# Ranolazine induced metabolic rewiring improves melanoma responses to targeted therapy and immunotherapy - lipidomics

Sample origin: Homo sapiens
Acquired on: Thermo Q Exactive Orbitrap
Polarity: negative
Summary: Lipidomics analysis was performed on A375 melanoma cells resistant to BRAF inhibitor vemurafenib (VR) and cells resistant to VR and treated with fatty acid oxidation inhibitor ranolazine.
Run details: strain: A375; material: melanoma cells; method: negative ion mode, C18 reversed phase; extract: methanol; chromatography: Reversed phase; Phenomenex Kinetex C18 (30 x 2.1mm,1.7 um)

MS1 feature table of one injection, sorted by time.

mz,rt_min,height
401.2548,1.62,9.2e3
427.2336,1.62,7.4e3
526.2531,1.63,1.9e4
232.0614,1.63,1.0e4
455.2653,1.63,9.6e3
491.2499,1.63,7.6e3
167.1070,1.63,7.6e3
163.0756,1.64,9.6e3
309.1535,1.64,9.5e3
531.2809,1.64,6.5e3
228.1604,1.64,6.3e3
513.6654,1.65,1.5e4
385.2235,1.65,7.0e3
521.1822,1.65,3.5e4
719.3443,1.65,1.3e4
242.0802,1.65,8.3e3
417.1918,1.65,7.7e3
404.1506,1.66,1.6e4
385.2599,1.66,1.5e4
307.0779,1.66,1.4e4
402.3058,1.66,1.2e4
289.0871,1.66,1.1e4
251.0597,1.66,1.0e4
303.1452,1.66,9.7e3
289.1659,1.66,8.5e3
305.1610,1.66,8.3e3
789.5480,1.66,7.7e3
519.2809,1.66,7.7e3
314.1976,1.66,7.2e3
367.2491,1.66,6.8e3
182.8560,1.66,6.1e3
186.1129,1.67,6.8e3
221.0668,1.67,6.5e3
194.0817,1.67,4.8e4
350.1257,1.67,1.3e4
345.1921,1.67,1.0e4
190.9854,1.67,6.9e3
266.1516,1.68,6.9e4
255.2468,1.68,1.5e4
507.6652,1.68,1.1e4
